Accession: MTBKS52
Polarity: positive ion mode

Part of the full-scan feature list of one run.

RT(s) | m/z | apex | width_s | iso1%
205 | 141.963 | 4.2e1 | 27 | -
205 | 111.020 | 2.2e1 | 31 | -
205 | 115.969 | 1.1e1 | 3 | -
205 | 182.974 | 1.1e1 | 5 | -
208 | 787.233 | 3.6e1 | 5 | -
208 | 114.973 | 1.2e1 | 5 | -
209 | 110.018 | 9.1e0 | 10 | -
210 | 158.005 | 1.6e1 | 9 | -
210 | 110.023 | 1.0e1 | 7 | -
210 | 375.235 | 8.1e0 | 5 | -
211 | 115.962 | 1.0e1 | 3 | -
211 | 116.072 | 1.0e1 | 4 | -
213 | 117.093 | 4.6e1 | 2 | -
213 | 163.100 | 3.8e1 | 2 | -
213 | 743.214 | 2.4e1 | 3 | -
214 | 143.964 | 1.0e1 | 6 | -
214 | 377.189 | 1.8e1 | 4 | -
215 | 100.509 | 7.1e0 | 5 | -
215 | 159.973 | 6.1e0 | 5 | -
216 | 338.556 | 1.8e1 | 3 | -
216 | 695.076 | 1.7e1 | 4 | -
216 | 587.101 | 1.0e1 | 4 | -
216 | 112.021 | 9.1e0 | 4 | -
216 | 608.608 | 3.6e1 | 3 | -
216 | 653.137 | 8.1e0 | 5 | -
217 | 634.074 | 3.6e1 | 3 | -
217 | 599.103 | 9.1e0 | 3 | -
217 | 585.339 | 7.1e0 | 6 | -
217 | 579.140 | 4.3e1 | 6 | -
217 | 437.189 | 1.8e1 | 8 | -
218 | 130.159 | 2.3e1 | 2 | -
218 | 117.958 | 8.9e0 | 3 | -
220 | 728.200 | 1.2e1 | 5 | -
221 | 191.149 | 4.2e1 | 3 | -
221 | 611.160 | 2.5e1 | 3 | -
221 | 425.153 | 4.3e0 | 4 | -
221 | 117.935 | 7.1e0 | 7 | -
222 | 113.965 | 4.4e1 | 7 | -
222 | 773.205 | 4.0e1 | 2 | -
222 | 147.049 | 2.8e1 | 3 | -
222 | 159.977 | 1.3e1 | 5 | -
223 | 116.074 | 5.1e0 | 4 | -
224 | 727.198 | 2.8e1 | 4 | -
224 | 420.257 | 4.5e1 | 2 | -
224 | 111.987 | 1.0e1 | 3 | -
225 | 110.018 | 1.0e1 | 6 | -
225 | 128.955 | 3.7e1 | 17 | -
225 | 667.848 | 2.4e1 | 4 | -
226 | 182.973 | 8.1e0 | 6 | -
227 | 586.700 | 1.6e1 | 3 | -
227 | 1183.279 | 2.9e1 | 3 | -
227 | 598.145 | 1.8e1 | 5 | -
228 | 682.078 | 2.8e1 | 3 | -
228 | 581.394 | 2.3e1 | 3 | -
228 | 619.106 | 2.1e1 | 4 | -
228 | 1185.271 | 1.9e1 | 3 | -
228 | 1219.217 | 9.2e0 | 4 | -
228 | 102.090 | 8.1e0 | 8 | -
229 | 925.145 | 2.1e1 | 4 | -
229 | 600.114 | 2.1e1 | 4 | -
229 | 143.961 | 7.1e0 | 3 | -
230 | 128.951 | 2.9e1 | 4 | -
230 | 130.969 | 4.4e1 | 32 | -
231 | 607.613 | 3.7e1 | 2 | -
231 | 409.188 | 2.9e1 | 3 | -
231 | 925.639 | 9.1e0 | 3 | -
231 | 924.158 | 9.1e0 | 4 | -
232 | 1725.443 | 3.5e1 | 2 | -
232 | 432.268 | 8.1e0 | 4 | -
232 | 600.110 | 3.6e1 | 2 | 42
232 | 1147.313 | 3.1e1 | 2 | -
232 | 601.109 | 2.6e1 | 3 | -
232 | 599.605 | 2.4e1 | 3 | -
232 | 111.985 | 1.1e1 | 6 | -
232 | 171.114 | 5.1e0 | 3 | -
233 | 341.144 | 3.0e1 | 3 | -
233 | 619.084 | 2.8e1 | 3 | -
233 | 569.176 | 2.2e1 | 4 | -
233 | 587.142 | 4.0e1 | 3 | -
233 | 171.143 | 6.1e0 | 5 | -
234 | 110.017 | 9.1e0 | 4 | -
235 | 115.974 | 7.9e0 | 2 | -
235 | 156.971 | 5.1e0 | 3 | -
235 | 112.016 | 1.2e1 | 7 | -
236 | 333.045 | 1.7e1 | 4 | -
236 | 663.073 | 1.3e1 | 4 | -
236 | 436.196 | 1.2e1 | 5 | -
236 | 516.152 | 2.4e1 | 4 | -
237 | 143.045 | 5.1e0 | 5 | -
237 | 758.210 | 2.1e1 | 3 | -
238 | 141.963 | 3.7e1 | 19 | -
238 | 114.974 | 9.1e0 | 9 | -
238 | 422.160 | 4.3e1 | 4 | -
238 | 552.316 | 4.1e1 | 4 | -
238 | 186.960 | 2.4e1 | 10 | -
239 | 158.008 | 1.6e1 | 4 | -
240 | 263.142 | 1.8e1 | 7 | -
241 | 442.138 | 3.5e1 | 3 | -
241 | 379.184 | 5.1e0 | 4 | -
241 | 100.510 | 4.2e0 | 7 | -
